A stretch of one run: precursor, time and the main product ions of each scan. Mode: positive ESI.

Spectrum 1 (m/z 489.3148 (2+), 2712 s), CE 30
89.0605: 1.00
133.0864: 0.59
177.1128: 0.39
91.5902: 0.20
87.0446: 0.20
91.5965: 0.17
124.0815: 0.11
155.0995: 0.10
221.1387: 0.09
149.1181: 0.09
159.9077: 0.09
359.6445: 0.09
577.9706: 0.09
327.2548: 0.09
154.8671: 0.07
121.5369: 0.07
97.3407: 0.07

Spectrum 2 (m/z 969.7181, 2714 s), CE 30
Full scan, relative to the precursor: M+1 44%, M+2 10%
417.3364: 1.00
900.3093: 0.91
960.0283: 0.84
681.3319: 0.79
151.8961: 0.77
145.9535: 0.77
90.9276: 0.63
108.9681: 0.61

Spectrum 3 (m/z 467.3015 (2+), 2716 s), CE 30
89.0605: 1.00
133.0863: 0.77
177.1124: 0.30
149.1174: 0.15
91.5953: 0.13
87.0446: 0.10
80.0554: 0.10
134.0897: 0.08
102.0681: 0.07
73.0288: 0.07
124.0816: 0.06
586.6046: 0.06
221.1398: 0.06
146.0942: 0.06
204.6107: 0.05
212.3499: 0.05
703.2831: 0.05
155.0999: 0.05

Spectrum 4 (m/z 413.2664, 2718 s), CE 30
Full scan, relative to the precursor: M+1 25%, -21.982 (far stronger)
251.0032: 1.00
269.0140: 1.00
311.0598: 0.64
226.9678: 0.30
208.9573: 0.19
301.1405: 0.11
78.1129: 0.08
51.0259: 0.08

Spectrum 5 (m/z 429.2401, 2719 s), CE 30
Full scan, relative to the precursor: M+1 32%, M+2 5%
327.0787: 1.00
311.2926: 0.31
358.3244: 0.23
357.0726: 0.21
95.0540: 0.20

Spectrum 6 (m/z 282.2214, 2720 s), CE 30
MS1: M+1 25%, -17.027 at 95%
282.2221: 1.00
225.0437: 0.08
116.0710: 0.05
149.0234: 0.04
90.9768: 0.04
81.9669: 0.04
98.0629: 0.04
57.0053: 0.03

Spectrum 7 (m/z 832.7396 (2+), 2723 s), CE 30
533.4583: 1.00
601.5236: 0.74
535.4736: 0.71
534.4606: 0.47
239.0964: 0.40
856.7748: 0.38
503.1968: 0.37
285.0102: 0.31
225.0410: 0.28
137.2292: 0.23
137.5058: 0.19

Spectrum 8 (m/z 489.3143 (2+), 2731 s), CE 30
89.0606: 1.00
133.0864: 0.87
91.5938: 0.29
177.1126: 0.24
87.0447: 0.20
124.0809: 0.14
957.3387: 0.12
149.1178: 0.11
102.0680: 0.11
156.3507: 0.10
73.0292: 0.10
349.6270: 0.09
171.8735: 0.09
566.6644: 0.09
100.6615: 0.09
141.8082: 0.09
179.8251: 0.09
102.3316: 0.08

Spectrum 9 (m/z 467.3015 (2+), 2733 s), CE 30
89.0606: 1.00
133.0863: 0.90
177.1129: 0.26
91.5942: 0.19
87.0446: 0.15
80.0554: 0.11
73.0293: 0.11
149.1178: 0.10
107.0711: 0.10
146.0943: 0.10
124.0810: 0.07
131.0699: 0.07
289.2448: 0.07
721.2037: 0.06
498.2390: 0.06
309.7141: 0.06
176.3907: 0.06
160.6163: 0.06

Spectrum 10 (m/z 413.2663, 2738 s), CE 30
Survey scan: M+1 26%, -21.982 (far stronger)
269.0139: 1.00
251.0039: 0.75
311.0609: 0.54
226.9671: 0.20
413.2661: 0.13
210.9718: 0.13
192.9634: 0.11
287.0254: 0.10
168.9261: 0.10
186.9372: 0.09
253.9182: 0.09
301.1386: 0.08
208.9571: 0.08
271.8689: 0.08
163.8597: 0.06

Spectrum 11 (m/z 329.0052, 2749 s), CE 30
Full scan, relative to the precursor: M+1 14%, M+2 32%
98.9847: 1.00
184.9696: 0.19
159.0423: 0.12
227.0166: 0.10
174.9936: 0.09
176.9901: 0.04
114.8938: 0.03
116.9947: 0.03
121.0111: 0.03
166.2055: 0.02
221.9692: 0.02
263.2030: 0.02
218.9732: 0.02

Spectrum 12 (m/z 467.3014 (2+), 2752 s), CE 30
89.0605: 1.00
133.0862: 0.81
177.1127: 0.39
87.0447: 0.17
149.1176: 0.15
73.0292: 0.14
80.0554: 0.13
91.5955: 0.12
91.5897: 0.11
221.1396: 0.11
102.0681: 0.10
866.9250: 0.07
107.0714: 0.07
145.7952: 0.07
595.2317: 0.07
391.9419: 0.06
483.7570: 0.06
93.9983: 0.06

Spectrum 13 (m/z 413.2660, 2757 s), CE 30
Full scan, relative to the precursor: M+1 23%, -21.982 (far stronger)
269.0143: 1.00
251.0034: 0.88
311.0620: 0.61
226.9668: 0.42
186.9362: 0.13
413.2676: 0.12
183.9132: 0.10
210.9733: 0.10
164.8913: 0.08
148.8735: 0.08
95.8772: 0.07

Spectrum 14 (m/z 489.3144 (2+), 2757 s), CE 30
89.0606: 1.00
133.0865: 0.80
177.1126: 0.25
102.0682: 0.16
91.5944: 0.16
327.2538: 0.14
149.1174: 0.12
80.0558: 0.10
171.8217: 0.10
673.4519: 0.09
844.1890: 0.09
134.0897: 0.09
73.0288: 0.09
98.1311: 0.08
219.9786: 0.08
673.3250: 0.08
139.4451: 0.08
302.8725: 0.07

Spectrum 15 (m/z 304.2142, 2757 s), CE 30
111.1175: 1.00
69.0707: 0.30
112.1207: 0.08
199.1697: 0.07
71.0500: 0.02

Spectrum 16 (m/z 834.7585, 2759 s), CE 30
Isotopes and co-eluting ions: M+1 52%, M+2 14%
535.4720: 1.00
558.1680: 0.47
95.0859: 0.43
83.0863: 0.41
97.1012: 0.37
69.0704: 0.37
109.1018: 0.36
372.7198: 0.35
253.7531: 0.34
603.5325: 0.34
299.0597: 0.33
546.0380: 0.33
71.0861: 0.32

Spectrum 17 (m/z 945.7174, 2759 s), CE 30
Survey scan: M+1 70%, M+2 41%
91.5904: 1.00
91.5965: 0.43
298.1103: 0.20
721.2542: 0.19
82.1665: 0.17
91.9458: 0.17
67.3306: 0.16
91.2733: 0.16
83.5082: 0.16

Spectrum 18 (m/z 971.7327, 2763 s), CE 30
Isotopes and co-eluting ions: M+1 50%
684.5280: 1.00
700.7813: 0.96
489.0482: 0.94
541.0994: 0.92
171.9170: 0.81
129.0867: 0.77
86.1138: 0.75
197.8176: 0.70

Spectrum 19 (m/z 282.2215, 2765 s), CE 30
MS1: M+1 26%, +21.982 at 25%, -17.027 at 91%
282.2220: 1.00
225.0432: 0.08
240.0978: 0.04
170.8061: 0.04
197.9518: 0.04

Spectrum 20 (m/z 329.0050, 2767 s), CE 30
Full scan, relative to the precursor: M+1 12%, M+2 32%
98.9848: 1.00
159.0422: 0.15
184.9696: 0.15
174.9924: 0.09
227.0167: 0.05
176.9896: 0.04
114.8940: 0.02
269.0631: 0.02

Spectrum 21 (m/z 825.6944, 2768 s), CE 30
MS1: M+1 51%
825.6912: 1.00
620.6429: 0.41
243.9036: 0.38
118.8382: 0.32
233.8034: 0.31
105.0985: 0.30
79.8732: 0.26

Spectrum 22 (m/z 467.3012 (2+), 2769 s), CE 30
89.0606: 1.00
133.0864: 0.89
91.5924: 0.22
177.1127: 0.17
73.0292: 0.15
87.0450: 0.13
134.0893: 0.10
102.0683: 0.10
221.1391: 0.10
149.1177: 0.10
107.0708: 0.09
124.0814: 0.08
199.1252: 0.08
313.6151: 0.07
164.3790: 0.06
592.4015: 0.06
268.5519: 0.06
138.8807: 0.06

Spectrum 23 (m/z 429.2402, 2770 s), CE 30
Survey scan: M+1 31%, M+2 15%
327.0770: 1.00
91.5916: 0.99
417.1625: 0.53
129.5381: 0.51
86.9644: 0.47
116.7543: 0.47
56.1818: 0.39

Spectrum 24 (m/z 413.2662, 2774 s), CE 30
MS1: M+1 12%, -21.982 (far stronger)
269.0135: 1.00
311.0614: 0.65
251.0033: 0.61
226.9671: 0.28
208.9559: 0.15
413.2677: 0.13
183.9125: 0.12
210.9723: 0.10
253.0184: 0.08
153.8615: 0.07
371.3178: 0.07
121.0389: 0.07
134.0319: 0.07
73.0461: 0.06

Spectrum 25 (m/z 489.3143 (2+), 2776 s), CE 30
89.0606: 1.00
133.0865: 0.87
177.1124: 0.42
102.0680: 0.20
91.5900: 0.17
149.1172: 0.17
327.2540: 0.14
87.0453: 0.14
91.5959: 0.12
80.0554: 0.12
90.0638: 0.10
221.1385: 0.09
275.2747: 0.09
404.4023: 0.08
506.2672: 0.08
73.0293: 0.08
528.5604: 0.08
79.6509: 0.07

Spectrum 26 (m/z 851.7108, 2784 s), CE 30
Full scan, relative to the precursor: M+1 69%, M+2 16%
851.7032: 1.00
786.3600: 0.33
659.9651: 0.32
569.4578: 0.32
537.2531: 0.30
413.9669: 0.27
616.2766: 0.27
433.3664: 0.24
210.8407: 0.24
246.2460: 0.24
62.9904: 0.19

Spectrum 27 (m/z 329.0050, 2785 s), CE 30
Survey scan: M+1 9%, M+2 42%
98.9848: 1.00
184.9697: 0.16
159.0418: 0.11
174.9929: 0.08
176.9900: 0.05
227.0170: 0.04
116.9949: 0.03

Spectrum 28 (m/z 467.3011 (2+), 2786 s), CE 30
89.0605: 1.00
133.0862: 0.92
177.1122: 0.21
87.0447: 0.18
149.1175: 0.15
124.0811: 0.12
91.5952: 0.10
283.1768: 0.09
221.1387: 0.09
73.0288: 0.09
770.0469: 0.07
159.1014: 0.07
134.3105: 0.07
80.0555: 0.07
646.0637: 0.07
191.2628: 0.07
131.0704: 0.07
241.1695: 0.07

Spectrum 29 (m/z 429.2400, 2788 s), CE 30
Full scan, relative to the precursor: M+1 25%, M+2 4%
327.0791: 1.00
91.5955: 0.41
91.5911: 0.37
177.6230: 0.36
117.5806: 0.33
116.4190: 0.33
57.0704: 0.32
132.2047: 0.31
114.6245: 0.30
150.2195: 0.27
56.3833: 0.27
55.3424: 0.26
56.1926: 0.24
51.6380: 0.23

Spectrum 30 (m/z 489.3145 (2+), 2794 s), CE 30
89.0605: 1.00
133.0861: 0.85
177.1124: 0.41
91.5910: 0.29
87.0446: 0.17
80.0553: 0.12
102.0681: 0.11
641.4537: 0.10
149.1170: 0.09
565.2255: 0.09
373.9978: 0.08
80.7664: 0.08
439.9769: 0.07
70.8441: 0.07
146.0932: 0.07
83.3596: 0.07
74.9673: 0.06

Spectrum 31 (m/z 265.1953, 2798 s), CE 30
84.9605: 1.00
97.0083: 0.70
163.0283: 0.60
205.0750: 0.33
145.0174: 0.27
127.0731: 0.25
139.0553: 0.23
139.0727: 0.22
102.9711: 0.16
149.0240: 0.14
181.0382: 0.13
112.8964: 0.09
87.0447: 0.09
59.0502: 0.07
181.1019: 0.06
120.9813: 0.06
78.9979: 0.06
164.0313: 0.05

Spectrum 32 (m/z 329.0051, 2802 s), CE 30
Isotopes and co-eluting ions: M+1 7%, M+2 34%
98.9848: 1.00
184.9697: 0.20
159.0420: 0.14
174.9930: 0.09
227.0170: 0.06
176.9894: 0.04
112.8959: 0.03

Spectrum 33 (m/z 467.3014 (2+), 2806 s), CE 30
89.0606: 1.00
133.0863: 0.83
91.5922: 0.46
177.1129: 0.24
87.0450: 0.11
155.0995: 0.08
149.1176: 0.08
364.0254: 0.07
221.1387: 0.07
419.6536: 0.07
501.6017: 0.07
152.6149: 0.07
219.5030: 0.06
72.2573: 0.06
80.0556: 0.05

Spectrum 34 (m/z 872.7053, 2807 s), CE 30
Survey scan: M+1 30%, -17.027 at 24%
311.9305: 1.00
520.2134: 0.95
320.3654: 0.94
378.9873: 0.94
308.9619: 0.93
351.6647: 0.93
211.1333: 0.90
66.0581: 0.78
81.0570: 0.76

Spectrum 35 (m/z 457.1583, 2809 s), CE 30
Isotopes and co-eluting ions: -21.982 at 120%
457.1572: 1.00
405.6609: 0.17
124.9370: 0.13
97.9092: 0.13
289.2185: 0.13
110.0746: 0.11
61.9104: 0.10

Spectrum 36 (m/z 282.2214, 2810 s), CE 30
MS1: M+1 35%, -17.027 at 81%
282.2220: 1.00
225.0434: 0.13
223.0633: 0.08
180.0173: 0.06
239.0962: 0.06
178.9130: 0.05
195.1584: 0.05
154.9567: 0.04
150.0263: 0.04
57.0737: 0.04
90.9209: 0.04
136.8487: 0.04
69.0464: 0.04
148.9945: 0.04

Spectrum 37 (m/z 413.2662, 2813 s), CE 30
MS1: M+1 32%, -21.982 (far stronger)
269.0147: 1.00
251.0041: 0.84
311.0608: 0.51
226.9675: 0.35
208.9564: 0.15
287.0246: 0.10
183.9113: 0.09
316.8156: 0.08
201.9233: 0.07
70.9686: 0.06

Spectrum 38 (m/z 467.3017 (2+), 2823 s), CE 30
89.0607: 1.00
133.0864: 0.93
177.1127: 0.23
91.5950: 0.23
87.0451: 0.12
102.0684: 0.10
649.6628: 0.10
646.4450: 0.08
221.1389: 0.08
315.1337: 0.08
65.8023: 0.07
460.0689: 0.07
80.0551: 0.07
137.0094: 0.07
93.0550: 0.07
138.6032: 0.07
146.0649: 0.06

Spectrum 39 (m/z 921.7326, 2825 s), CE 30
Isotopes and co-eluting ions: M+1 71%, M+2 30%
904.4824: 1.00
899.2963: 0.87
853.4025: 0.82
161.8852: 0.70
169.8267: 0.69

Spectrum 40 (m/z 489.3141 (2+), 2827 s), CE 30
89.0605: 1.00
133.0863: 0.89
91.5941: 0.44
177.1126: 0.33
87.0449: 0.23
149.1174: 0.21
73.0292: 0.18
327.2537: 0.18
497.7604: 0.14
840.0443: 0.14
282.7103: 0.13
91.5892: 0.13
269.5068: 0.12
152.7940: 0.11
174.9903: 0.11
107.0711: 0.11
94.1439: 0.11

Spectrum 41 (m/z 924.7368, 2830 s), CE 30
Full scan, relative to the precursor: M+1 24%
610.6998: 1.00
575.1648: 0.88
397.2674: 0.83
314.0168: 0.78

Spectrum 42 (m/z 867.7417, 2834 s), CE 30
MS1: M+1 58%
867.7356: 1.00
585.4857: 0.94
95.0861: 0.77
83.0862: 0.54
81.0709: 0.51
176.0252: 0.50

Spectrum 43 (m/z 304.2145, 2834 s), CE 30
111.1175: 1.00
69.0707: 0.28
112.1208: 0.08
199.1697: 0.07
71.0499: 0.02

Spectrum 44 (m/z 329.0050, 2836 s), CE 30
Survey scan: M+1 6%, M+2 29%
98.9848: 1.00
184.9695: 0.18
159.0418: 0.12
174.9928: 0.08
227.0170: 0.08
176.9893: 0.03

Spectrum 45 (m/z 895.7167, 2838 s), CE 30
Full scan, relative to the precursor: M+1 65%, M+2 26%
519.5416: 1.00
887.5407: 0.94
322.8098: 0.86
226.1222: 0.86

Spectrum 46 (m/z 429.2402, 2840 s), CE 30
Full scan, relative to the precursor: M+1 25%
327.0792: 1.00
350.0985: 0.50
363.2557: 0.50
333.9574: 0.43
241.0950: 0.39
62.9535: 0.33

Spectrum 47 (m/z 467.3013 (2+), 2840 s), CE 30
89.0606: 1.00
133.0865: 0.96
177.1128: 0.34
102.0685: 0.23
149.1178: 0.20
91.5906: 0.19
87.0448: 0.15
73.0290: 0.11
124.0810: 0.10
442.2595: 0.10
221.1371: 0.09
239.6775: 0.09
112.2526: 0.08
93.1981: 0.08
130.8867: 0.08
76.0518: 0.08
112.6020: 0.08
94.9994: 0.08

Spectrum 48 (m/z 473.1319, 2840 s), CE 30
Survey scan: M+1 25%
313.3395: 1.00
124.0644: 0.78
304.1703: 0.76
90.9127: 0.71

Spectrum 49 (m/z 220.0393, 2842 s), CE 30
90.9773: 1.00
205.1595: 0.81
87.0451: 0.71
105.0702: 0.49
124.9216: 0.45
211.7613: 0.44
190.0574: 0.41
188.1219: 0.40
109.1021: 0.37
91.0596: 0.35
53.9055: 0.33

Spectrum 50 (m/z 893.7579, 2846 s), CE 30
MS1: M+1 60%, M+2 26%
91.5916: 1.00
893.7530: 0.95
224.3284: 0.53
91.5969: 0.53
246.3435: 0.51
240.5163: 0.49
164.6508: 0.42
90.2864: 0.41
117.9419: 0.41
184.8089: 0.41
69.6601: 0.30

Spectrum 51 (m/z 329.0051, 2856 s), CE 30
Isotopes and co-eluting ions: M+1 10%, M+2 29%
98.9848: 1.00
184.9698: 0.25
159.0417: 0.12
227.0166: 0.11
174.9927: 0.08
176.9899: 0.06
244.0602: 0.02

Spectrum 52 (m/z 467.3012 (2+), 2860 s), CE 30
89.0605: 1.00
133.0864: 0.83
91.5923: 0.31
177.1127: 0.30
102.0680: 0.19
87.0448: 0.15
149.1174: 0.14
131.0708: 0.13
221.1395: 0.12
107.0711: 0.11
599.3540: 0.10
760.9420: 0.09
534.2200: 0.09
586.5150: 0.09
188.9828: 0.09
136.4592: 0.08
67.0247: 0.08
130.8508: 0.08

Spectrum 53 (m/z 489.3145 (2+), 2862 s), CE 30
89.0608: 1.00
133.0863: 0.77
91.5961: 0.28
177.1124: 0.26
91.5902: 0.25
102.0679: 0.18
87.0446: 0.17
393.2715: 0.15
524.1272: 0.15
216.4749: 0.14
144.9231: 0.14
112.4224: 0.13
101.8286: 0.13
86.5841: 0.12
75.7892: 0.12

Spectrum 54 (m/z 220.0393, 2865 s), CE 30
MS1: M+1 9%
205.1595: 1.00
87.0448: 0.85
103.0396: 0.65
136.9532: 0.61
118.9431: 0.52
90.9776: 0.49
119.0863: 0.41
203.1746: 0.40
88.8851: 0.39

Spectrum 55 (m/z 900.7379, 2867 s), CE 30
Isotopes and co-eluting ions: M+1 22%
747.7903: 1.00
569.2432: 0.91
115.8548: 0.82
111.0703: 0.77
71.0605: 0.77
119.0050: 0.73
67.9761: 0.67

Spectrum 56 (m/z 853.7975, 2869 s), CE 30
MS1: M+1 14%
579.5250: 1.00
71.0864: 0.69
552.5034: 0.63
553.5100: 0.57
83.0864: 0.51
95.0866: 0.48
578.5234: 0.47
81.0709: 0.41
580.5241: 0.40
109.1020: 0.38
551.5030: 0.37
259.9893: 0.37
356.3445: 0.34
477.9226: 0.33
121.1029: 0.32
207.9444: 0.32
254.0856: 0.31
110.8571: 0.31

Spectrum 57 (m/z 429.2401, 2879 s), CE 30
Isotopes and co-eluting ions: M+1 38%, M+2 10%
91.5947: 1.00
327.0782: 0.60
280.6807: 0.34
341.6809: 0.32
79.1519: 0.30
75.2552: 0.30
55.9750: 0.30
94.1364: 0.29

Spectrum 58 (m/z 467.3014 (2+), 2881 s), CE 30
89.0606: 1.00
133.0865: 0.82
91.5941: 0.35
177.1129: 0.33
102.0684: 0.19
80.0551: 0.13
131.0711: 0.10
727.5490: 0.10
155.0990: 0.10
420.3704: 0.10
934.8524: 0.09
406.3295: 0.09
87.0448: 0.09
175.0983: 0.09
172.9429: 0.08
93.2733: 0.07
76.4902: 0.07
73.0502: 0.07

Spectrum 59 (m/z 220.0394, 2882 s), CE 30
103.0396: 1.00
87.0447: 0.98
135.9461: 0.97
90.9773: 0.78
205.1589: 0.66
201.1644: 0.55
101.0605: 0.54
59.0499: 0.52
141.0914: 0.49
81.0978: 0.47
204.1468: 0.47
138.8182: 0.45
198.1899: 0.44
99.0446: 0.44
83.0867: 0.43

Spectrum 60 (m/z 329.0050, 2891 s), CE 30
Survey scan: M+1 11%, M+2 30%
98.9847: 1.00
184.9697: 0.19
159.0420: 0.14
174.9926: 0.08
227.0172: 0.06
176.9903: 0.04
116.9951: 0.03

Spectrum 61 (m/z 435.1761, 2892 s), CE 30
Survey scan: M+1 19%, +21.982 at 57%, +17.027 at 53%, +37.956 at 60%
93.0552: 1.00
75.0446: 0.89
57.0342: 0.65
374.4435: 0.58
168.8410: 0.42
116.8571: 0.42
193.1596: 0.41
252.1497: 0.41
54.0508: 0.35
62.8934: 0.34

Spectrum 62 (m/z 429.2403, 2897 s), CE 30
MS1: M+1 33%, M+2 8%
327.0782: 1.00
306.8411: 0.34
255.8722: 0.33
173.0945: 0.30
93.0493: 0.29
83.0467: 0.27

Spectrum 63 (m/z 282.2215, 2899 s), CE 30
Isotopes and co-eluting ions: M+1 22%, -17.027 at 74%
282.2219: 1.00
225.0434: 0.11
223.0654: 0.06
240.0973: 0.06
239.0966: 0.05
164.0583: 0.04
204.0859: 0.04
97.1021: 0.04
69.0706: 0.03

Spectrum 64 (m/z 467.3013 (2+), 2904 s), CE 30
91.5930: 1.00
89.0606: 0.98
133.0862: 0.90
177.1128: 0.23
241.6126: 0.15
761.8520: 0.14
112.8965: 0.14
87.0446: 0.13
576.7996: 0.12
307.9214: 0.12
520.5068: 0.12
107.0712: 0.11
111.2367: 0.11
410.4399: 0.11
86.0084: 0.11
66.5960: 0.10
68.3846: 0.09

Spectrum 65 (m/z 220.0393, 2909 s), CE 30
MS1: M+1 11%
205.1589: 1.00
203.1434: 0.58
103.0400: 0.51
118.9429: 0.46
136.9536: 0.42
87.0446: 0.40
101.0604: 0.39
90.9771: 0.34
111.0671: 0.33
135.8652: 0.32

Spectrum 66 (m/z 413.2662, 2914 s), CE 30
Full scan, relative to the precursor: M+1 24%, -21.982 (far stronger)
269.0141: 1.00
251.0035: 0.75
311.0607: 0.64
226.9667: 0.25
208.9563: 0.14
210.9721: 0.11
413.2657: 0.07
183.9123: 0.06
323.6973: 0.05
263.7444: 0.05

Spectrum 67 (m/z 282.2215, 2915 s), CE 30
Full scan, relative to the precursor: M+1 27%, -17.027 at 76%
282.2222: 1.00
112.8963: 0.07
223.0645: 0.06
225.0425: 0.05
104.9528: 0.04
240.0981: 0.04
134.8926: 0.04
95.0865: 0.04
51.0354: 0.03

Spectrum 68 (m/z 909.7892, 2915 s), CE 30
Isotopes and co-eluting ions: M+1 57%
909.7817: 1.00
726.6281: 0.30
627.5273: 0.30
340.2831: 0.28
444.0644: 0.27
356.8491: 0.27
495.0312: 0.25
473.2964: 0.25
134.0778: 0.24
261.8846: 0.24

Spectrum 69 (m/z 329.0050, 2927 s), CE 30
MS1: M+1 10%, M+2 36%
98.9847: 1.00
184.9695: 0.22
159.0424: 0.11
174.9931: 0.09
227.0172: 0.05
176.9891: 0.03
116.9962: 0.02

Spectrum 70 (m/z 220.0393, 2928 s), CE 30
205.1593: 1.00
136.9532: 0.85
161.1329: 0.65
153.9569: 0.64
103.0405: 0.56
203.1450: 0.52
71.0503: 0.46
118.9426: 0.45
57.0707: 0.40
115.0760: 0.38
122.0018: 0.37
90.9489: 0.37

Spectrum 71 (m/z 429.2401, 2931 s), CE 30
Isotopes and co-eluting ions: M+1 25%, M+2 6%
327.0783: 1.00
259.8109: 0.40
266.0326: 0.38
167.0089: 0.35
177.1299: 0.32

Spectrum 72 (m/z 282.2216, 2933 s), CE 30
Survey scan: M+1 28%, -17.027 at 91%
282.2220: 1.00
225.0438: 0.11
206.8779: 0.04
233.1425: 0.04
188.2275: 0.04
136.9533: 0.04
142.0264: 0.04
54.9139: 0.03
164.9192: 0.03
99.1259: 0.03

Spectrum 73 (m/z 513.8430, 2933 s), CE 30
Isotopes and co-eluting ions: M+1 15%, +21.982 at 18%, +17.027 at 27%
91.5925: 1.00
301.4476: 0.26
159.7879: 0.25
175.1723: 0.24
142.3401: 0.24
277.7549: 0.23
54.6078: 0.22
99.2007: 0.22
99.6344: 0.20
50.4313: 0.19

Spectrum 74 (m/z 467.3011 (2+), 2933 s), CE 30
89.0605: 1.00
133.0864: 0.88
91.5941: 0.48
102.0680: 0.22
177.1126: 0.19
87.0445: 0.18
218.2829: 0.16
107.0719: 0.13
204.8123: 0.12

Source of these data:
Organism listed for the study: Reticulitermes speratus
Instrument: Q Exactive
Sample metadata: organism: Reticulitermes speratus; sex: female; isolate: SQMC_MT548; tissue: Secondary queen midgut content
